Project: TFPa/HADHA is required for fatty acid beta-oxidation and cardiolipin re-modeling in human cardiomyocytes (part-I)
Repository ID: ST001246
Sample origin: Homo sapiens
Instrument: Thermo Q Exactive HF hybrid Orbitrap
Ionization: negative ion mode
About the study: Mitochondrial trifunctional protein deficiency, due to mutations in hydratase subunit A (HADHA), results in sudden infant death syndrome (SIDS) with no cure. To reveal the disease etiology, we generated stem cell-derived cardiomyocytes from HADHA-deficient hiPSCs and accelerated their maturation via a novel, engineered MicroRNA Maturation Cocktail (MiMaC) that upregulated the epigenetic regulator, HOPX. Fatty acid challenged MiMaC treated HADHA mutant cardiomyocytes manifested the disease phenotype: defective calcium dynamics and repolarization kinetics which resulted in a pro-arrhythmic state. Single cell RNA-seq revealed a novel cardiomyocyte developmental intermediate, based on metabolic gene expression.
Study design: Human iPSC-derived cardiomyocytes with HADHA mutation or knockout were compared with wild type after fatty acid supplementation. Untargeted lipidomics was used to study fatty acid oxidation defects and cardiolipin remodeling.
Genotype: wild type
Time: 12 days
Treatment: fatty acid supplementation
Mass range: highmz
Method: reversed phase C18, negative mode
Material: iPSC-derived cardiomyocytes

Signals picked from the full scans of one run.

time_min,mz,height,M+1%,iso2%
4.98,1501.3666,3.0e4,-,-
4.98,1469.1181,2.5e4,-,-
4.98,1498.9735,2.3e4,-,-
4.98,1949.4174,2.2e4,-,-
4.98,1413.4451,1.9e4,127,-
4.98,1249.8537,1.8e4,-,-
4.98,1673.1532,1.7e4,-,-
4.98,1321.8852,1.6e4,-,-
4.98,1679.1213,1.6e4,-,-
4.99,1615.1063,8.5e4,93,-
4.99,1583.1302,3.9e4,114,-
4.99,1482.0769,2.8e4,-,-
4.99,1494.0663,2.8e4,69,-
4.99,1458.0570,2.7e4,-,-
4.99,1676.1850,2.3e4,88,-
4.99,1948.9109,2.2e4,-,-
4.99,1671.0996,1.5e4,-,-
4.99,1960.9058,1.3e4,195,-
5.00,1680.1352,1.7e4,77,-
5.00,1565.0971,5.9e4,91,-
5.00,1694.1585,4.5e4,82,53
5.01,1617.1049,6.0e4,-,-
5.01,1601.0588,3.1e4,-,-
5.01,1708.1755,2.9e4,118,-
5.01,1611.1037,1.5e4,-,-
5.01,1470.0907,1.4e4,-,-
5.02,1537.0479,8.5e4,101,-
5.02,1465.0431,5.8e4,76,-
5.02,1559.1155,2.9e4,-,-
5.02,1548.3350,1.6e4,-,-
5.02,1608.0578,2.1e4,54,-
5.03,1484.0677,4.5e4,77,35
5.03,1440.0165,3.7e4,-,-
5.03,1467.0499,2.3e4,-,-
5.03,1282.8364,2.1e4,-,-
5.03,1455.0280,2.0e4,-,-
5.03,1634.0938,1.7e4,-,-
5.03,1592.0208,1.7e4,120,-
5.03,1253.8144,4.5e4,82,-
5.04,1607.0799,3.5e4,-,-
5.04,1441.0184,1.9e4,35,-
5.04,1598.0323,2.4e4,97,-
5.04,1634.0533,1.4e4,-,-
5.04,1558.0875,7.6e4,-,-
5.04,1439.0137,4.3e4,-,-
5.04,1534.0346,4.1e4,-,-
5.04,1454.0209,2.2e4,-,-
5.04,1635.0364,1.9e4,57,44
5.04,1487.0257,1.5e4,-,-
5.04,1624.0426,1.3e4,111,-
5.05,1536.0525,5.8e4,-,-
5.05,1602.0710,5.1e4,88,-
5.05,1535.0170,4.7e4,-,-
5.05,1626.0627,3.2e4,79,87
5.05,1652.0742,1.8e4,114,-
5.05,1453.0102,1.5e4,-,-
5.05,1430.0236,7.9e4,89,48
5.05,1612.0887,7.6e4,100,55
5.05,1526.0300,4.1e4,116,-
5.05,1488.0466,2.7e4,-,-
5.05,1654.1128,2.0e4,127,-
5.05,1339.8099,1.7e4,54,37
5.05,1511.1082,1.5e4,-,-
5.05,1411.0638,1.5e4,97,51
5.06,1462.0270,7.7e4,104,58
5.06,1588.0386,1.4e4,64,-
5.06,1562.0735,4.5e4,96,-
5.06,1452.0061,2.0e4,-,-
5.06,1688.0832,2.0e4,60,-
5.06,1486.0162,1.5e4,-,-
5.06,1494.0296,1.4e4,100,-
5.06,1511.0935,1.7e4,-,-
5.06,1561.1156,1.7e4,-,-
5.06,1681.0809,1.4e4,-,-
5.07,1583.1504,8.6e4,-,-
5.07,1307.8091,1.9e4,38,-
5.07,1517.1079,1.6e4,-,-
5.07,1593.1518,6.4e4,-,-
5.07,1306.8068,4.1e4,-,-
5.07,1666.1579,1.6e4,-,-
5.08,1567.1056,3.5e4,-,-
5.08,1672.1569,3.0e4,-,-
5.08,1674.1611,2.5e4,66,-
5.08,1619.1404,2.2e4,-,-
5.08,1366.8276,2.0e4,46,15
5.08,1944.9183,1.4e4,-,-
5.08,1439.0465,1.4e4,-,-
5.08,1658.1379,5.1e4,88,54
5.08,1305.8040,5.0e4,-,-
5.08,1662.1284,3.1e4,88,-
5.08,1935.4118,1.6e4,50,-
5.08,1943.4133,2.2e4,-,-
5.09,1646.1335,2.7e4,-,-
5.09,1944.4166,2.5e4,41,-
5.09,1726.1253,1.4e4,99,-
5.09,1584.1270,8.6e4,96,-
5.09,1694.1574,7.9e4,99,55
5.09,1690.1661,6.5e4,100,79
5.09,1650.1729,4.8e4,86,-
5.09,1588.1423,4.5e4,-,-
5.09,1708.1802,4.4e4,93,81
5.09,1456.0422,3.6e4,109,-
5.09,1673.1607,3.5e4,-,-
5.09,1561.1384,2.5e4,-,-
5.09,1365.8252,2.5e4,-,-
5.09,1648.1561,2.4e4,-,-
5.09,1618.1556,2.4e4,-,-
5.09,1684.1669,2.2e4,-,-
5.09,1683.1841,2.1e4,-,-
5.09,1664.1458,2.0e4,107,-
5.09,1758.1503,1.7e4,113,73
5.09,1942.9103,1.7e4,167,-
5.09,1776.1565,1.6e4,-,-
5.09,1744.1330,1.4e4,87,80
5.09,1956.4185,1.4e4,134,-
5.09,1551.6250,1.4e4,53,-
5.11,1588.0935,5.5e4,89,-
5.11,1616.1721,5.1e4,90,-
5.11,1353.9260,1.9e4,99,69
5.11,1685.1679,1.6e4,-,-
5.11,1459.0928,1.5e4,79,-
5.11,1667.1229,1.4e4,-,-
5.11,1894.2913,2.1e4,98,75
5.11,1688.1122,1.9e4,79,-
5.11,1239.8403,1.5e4,77,-
5.12,1485.0686,3.8e4,74,-
5.12,1644.1179,3.7e4,98,-
5.12,1280.8203,5.8e4,-,-
5.12,1516.0708,3.8e4,37,-
5.12,1593.0886,3.7e4,-,-
5.12,1387.0622,2.2e4,115,47
5.12,1686.1129,1.5e4,-,-
5.12,1716.1821,1.4e4,102,-
5.12,1552.0509,4.9e4,-,-
5.13,1592.0796,4.0e4,-,-
5.13,1792.2332,2.6e4,108,-
5.13,1675.0926,1.4e4,152,-
5.13,1504.0360,8.2e4,89,-
5.13,1536.1149,2.1e4,-,-
5.13,1537.0441,1.6e4,-,-
5.13,1703.1713,2.9e4,-,-
5.13,1360.8163,2.0e4,44,-
5.13,1528.0317,1.8e4,136,-
5.13,1415.0117,1.7e4,87,34
5.13,1553.0497,5.5e4,-,-
5.13,1616.0794,2.1e4,-,-
5.13,1684.1146,1.8e4,-,-
5.13,1281.8223,1.7e4,-,-
5.13,1456.0634,1.6e4,-,-
5.14,1609.0691,1.7e4,-,-
5.14,1674.0669,1.7e4,98,-
5.14,1677.1088,1.5e4,-,-
5.14,1251.7949,8.9e4,75,34
5.14,1614.1140,5.0e4,-,-
5.14,1618.0851,2.6e4,-,-
5.14,1702.1632,2.6e4,-,-
5.14,1619.1094,2.4e4,-,-
5.14,1359.8127,2.2e4,-,-
5.14,1736.1728,1.5e4,-,-
5.14,1690.0959,1.4e4,-,-
5.15,1630.1476,7.7e4,82,74
5.15,1646.1715,4.7e4,108,-
5.15,1654.1770,3.6e4,80,-
5.15,1642.1890,2.9e4,115,-
5.15,1591.0718,2.0e4,-,-
5.15,1685.1170,1.7e4,-,-
5.15,1683.0884,1.5e4,-,-
5.15,1660.1975,5.7e4,98,67
5.15,1653.2037,5.1e4,-,-
5.15,1720.1797,2.3e4,-,-
5.15,1728.1808,1.9e4,87,-
5.15,1696.1308,1.7e4,-,-
5.15,1627.1646,2.8e4,-,-
5.15,1485.1009,1.4e4,-,-
5.16,1671.1251,2.6e4,-,-
5.16,1657.1443,2.0e4,-,-
5.16,1730.1793,1.4e4,60,-
5.17,1482.0890,6.4e4,-,-
5.17,1652.1903,4.6e4,-,-
5.17,1678.1895,4.3e4,98,56
5.17,1255.7896,3.4e4,76,35
5.17,1510.1151,3.0e4,-,-
5.17,1670.1334,2.8e4,-,-
5.17,1663.1887,2.8e4,126,86
5.17,1721.1789,2.2e4,68,-
5.17,1696.1490,1.9e4,86,65
5.17,1668.1342,1.7e4,99,-
5.17,1596.1677,9.1e4,97,-
5.17,1570.1608,7.9e4,93,-
5.17,1584.1572,7.5e4,79,-
5.17,1579.1027,7.1e4,-,-
5.17,1552.1157,5.4e4,88,-
5.17,1592.1724,4.5e4,101,-
5.17,1618.1888,4.4e4,102,-
5.17,1587.1453,3.9e4,-,-
5.17,1545.1281,3.5e4,-,-
5.17,1650.1705,3.5e4,-,-
5.17,1704.1754,2.5e4,94,-
5.17,1672.1355,2.0e4,-,-
5.17,1315.8119,1.8e4,71,26
5.17,1692.1822,1.7e4,107,-
5.17,1718.1738,1.6e4,106,-
5.17,1736.1551,1.3e4,-,-
5.17,1555.1425,4.9e4,-,-
5.17,1543.1533,4.6e4,-,-
5.17,1707.1719,1.5e4,-,-
5.18,1594.1841,7.1e4,92,-
5.18,1554.1382,6.0e4,96,-
5.18,1542.1498,5.4e4,-,-
5.18,1614.1051,4.7e4,105,78
5.18,1544.1356,4.3e4,-,-
5.18,1528.1386,2.7e4,93,-
5.18,1651.1742,2.4e4,-,-
5.18,1617.0782,2.2e4,-,-
5.18,1655.1214,1.7e4,95,-
5.18,1509.1074,7.3e4,-,-
5.18,1588.0915,4.3e4,87,69
5.18,1541.1194,2.6e4,-,-
5.18,1601.0919,2.3e4,-,-
5.18,1584.0583,2.0e4,115,-
5.18,1522.0386,1.7e4,82,71
5.19,1563.0843,9.2e4,-,-
5.19,1535.0442,6.3e4,93,-
5.19,1549.0714,5.3e4,-,-
5.19,1510.0200,5.1e4,92,-
5.19,1277.0266,4.9e4,-,-
5.19,1560.0636,4.2e4,55,-
5.19,1486.0252,3.8e4,93,-
5.19,1534.0283,3.5e4,-,-
5.19,1641.0982,2.5e4,-,-
5.19,1297.8346,2.4e4,71,31
5.19,1438.0280,2.3e4,108,-
5.19,1504.0714,1.6e4,-,-
5.19,1552.9992,2.2e4,-,-
5.19,1525.9668,1.8e4,96,-
5.20,1483.9829,1.4e4,-,-
5.20,1550.0077,7.3e4,92,50
5.20,1494.1050,6.7e4,-,-
5.20,1346.0865,2.8e4,41,-
5.21,1479.9801,1.8e4,-,-
5.21,1276.0170,6.6e4,-,-
5.21,1480.0740,5.0e4,-,-
5.21,1345.0848,4.9e4,-,-
5.21,1278.0238,3.2e4,-,-
5.21,1234.7965,2.8e4,-,-
5.21,1431.0060,2.2e4,-,-
5.21,1379.9955,2.0e4,-,-
5.21,1308.8352,2.0e4,-,-
5.21,1599.1128,1.7e4,-,-
5.21,1290.8217,1.6e4,-,-
5.21,1485.0017,1.5e4,-,-
5.21,1543.9971,8.4e4,104,50
5.21,1221.8258,8.3e4,119,43
5.21,1442.0887,7.1e4,-,-
5.21,1246.8587,6.3e4,113,-
5.21,1445.7580,6.0e4,87,-
5.21,1337.9220,5.1e4,53,-
5.21,1396.0073,4.8e4,-,-
5.21,1360.9375,2.6e4,-,-
5.21,1436.0982,2.6e4,-,-
5.21,1527.9520,2.5e4,-,-
5.21,1396.8904,2.4e4,-,-
5.21,1715.6706,2.4e4,172,-
5.21,1252.7957,2.4e4,-,-
5.21,1343.8165,2.2e4,-,-
5.22,1446.3076,7.5e4,231,-
5.22,1423.0053,5.6e4,-,-
5.22,1431.0266,5.4e4,97,-
5.22,1293.8647,4.2e4,-,-
5.22,1250.7902,2.6e4,-,-
5.22,1370.9757,2.4e4,-,-
5.23,1306.8132,2.1e4,-,-
5.23,1484.1423,8.8e4,56,30
5.23,1331.0823,8.3e4,37,-
5.23,1441.0879,8.2e4,-,-
5.23,1335.9096,7.8e4,91,-
5.23,1959.3201,5.4e4,132,66
5.23,1719.7189,5.2e4,191,-
5.23,1460.0515,4.3e4,-,-
5.23,1443.0913,4.1e4,54,-
5.23,1440.0814,3.6e4,-,-
5.23,1381.1160,3.2e4,-,-
5.23,1462.2902,3.0e4,-,-
5.23,1528.9636,2.8e4,-,-
5.23,1557.1952,2.8e4,-,-
5.23,1295.8693,2.5e4,-,-
5.23,1382.0508,2.5e4,-,-
5.24,1583.2121,4.3e4,-,-
5.24,1260.0207,3.9e4,90,49
5.25,1723.2592,2.1e4,-,-
5.25,1304.8317,1.7e4,-,-
5.25,1423.0262,8.1e4,-,-
5.25,1506.1937,5.9e4,111,62
5.25,1733.7352,4.9e4,-,-
5.25,1992.4128,4.4e4,128,67
5.25,1461.0456,3.8e4,-,-
5.25,1584.2181,3.8e4,-,-
5.25,1721.2307,2.8e4,-,-
5.26,1471.8287,6.8e4,-,-
5.26,1472.2671,5.4e4,-,-
5.26,1292.0519,3.8e4,78,-
5.26,1487.0651,3.2e4,-,-
5.26,1967.3960,3.0e4,-,-
5.26,1719.2271,2.6e4,-,-
5.26,1664.1903,2.3e4,-,-
5.26,1733.2309,3.3e4,-,-
5.26,1570.0146,1.9e4,93,-
5.26,1216.7819,1.6e4,-,-
5.26,1209.7380,1.5e4,84,-
5.27,1473.2721,4.7e4,-,-
5.27,1638.1809,3.5e4,107,-
5.27,1732.7327,3.5e4,-,-
5.27,1588.0931,2.5e4,127,-
5.27,1575.1895,2.5e4,-,-
5.27,1681.2028,2.5e4,-,-
5.27,1569.1679,2.2e4,116,-
5.27,1617.1163,2.2e4,-,-
5.27,1662.2074,2.2e4,-,-
5.27,1259.8001,1.8e4,-,-
5.27,1344.8210,1.7e4,-,-
5.27,1571.1750,8.7e4,80,74
5.27,1585.1951,7.2e4,101,53
5.27,1466.0979,7.2e4,114,-
5.27,1497.1387,5.5e4,-,-
5.27,1678.2028,4.8e4,100,65
5.27,1614.0984,4.8e4,-,-
5.27,1665.1921,2.5e4,-,-
5.27,1239.8098,2.3e4,-,-
5.27,1624.1337,2.2e4,-,-
5.27,1316.8307,1.7e4,-,-
5.27,1745.7385,1.4e4,-,-
5.28,1248.8505,5.4e4,-,-
5.28,1505.1478,3.3e4,-,-
5.28,1398.0817,2.5e4,-,-
5.28,1626.1043,2.4e4,75,-
5.28,1318.0657,2.0e4,117,-
5.28,1260.8114,1.6e4,-,-
5.28,1256.8109,1.5e4,-,-
5.28,1667.1912,1.4e4,-,-
5.28,1640.1192,4.8e4,114,60
5.28,1497.8379,4.6e4,95,-
5.28,1650.1670,4.0e4,101,93
5.28,1596.0231,2.4e4,105,49
5.28,1682.2105,1.5e4,-,-
5.29,1547.1108,3.6e4,97,63
5.29,1612.0889,3.0e4,81,-
5.29,1583.1227,1.6e4,-,-
5.29,1577.1499,9.0e4,-,-
5.29,1361.9293,6.4e4,100,-
5.29,1498.2889,6.1e4,110,-
5.29,1545.0880,4.2e4,-,-
5.29,1272.8714,3.9e4,118,-
5.29,1320.8863,3.4e4,51,-
5.29,1286.0402,2.3e4,89,-
5.29,1364.9378,2.3e4,-,-
5.29,1970.3629,2.2e4,-,-
5.29,1499.3557,2.0e4,-,-
5.29,1684.1631,1.6e4,-,-
5.29,1344.9070,1.4e4,102,-
5.29,1553.0891,1.3e4,-,-
5.29,1231.8241,1.3e4,-,-
5.29,1995.3681,1.4e4,115,-
5.30,1249.8504,2.6e4,-,-
5.30,1299.8167,1.5e4,-,-
5.30,1434.9734,1.4e4,88,-
5.30,1546.0903,3.4e4,-,-
5.30,1386.9568,2.2e4,110,-
5.31,1550.0720,6.7e4,95,53
5.31,1584.1370,6.2e4,118,-
5.31,1536.1564,5.2e4,89,-
5.31,1363.9325,4.5e4,-,-
5.31,1573.1227,3.9e4,-,-
5.31,1287.8312,3.6e4,84,-
5.31,1519.1300,2.9e4,-,-
5.31,1482.3118,2.8e4,104,46
5.31,1319.8875,2.8e4,-,-
5.31,1587.1583,2.1e4,-,-
5.31,1388.9609,1.9e4,57,-
5.31,1640.0781,1.9e4,108,-
5.31,1483.2669,1.7e4,-,-
5.31,1300.0575,1.5e4,73,27
5.31,1433.9732,1.3e4,-,-
5.32,1568.0806,2.3e4,-,-
5.33,1517.1040,5.6e4,61,-
5.33,1452.0647,3.9e4,-,-
5.33,1544.0892,2.5e4,-,-
5.33,1861.3917,2.0e4,-,-
5.33,1527.3695,1.9e4,-,-
5.33,1526.9082,1.6e4,-,-
5.33,1888.9099,1.5e4,-,-
5.33,1516.1199,5.8e4,-,-
5.33,1888.4112,2.9e4,30,-
5.33,1507.1100,1.4e4,-,-
5.33,1470.0239,2.1e4,119,-
5.33,1886.9081,1.8e4,148,-
5.33,1612.1121,1.6e4,-,-
5.34,1580.1076,3.6e4,-,-
5.34,1887.9081,3.0e4,-,-
5.34,1381.0273,2.9e4,66,44
5.34,1861.8934,2.2e4,33,-
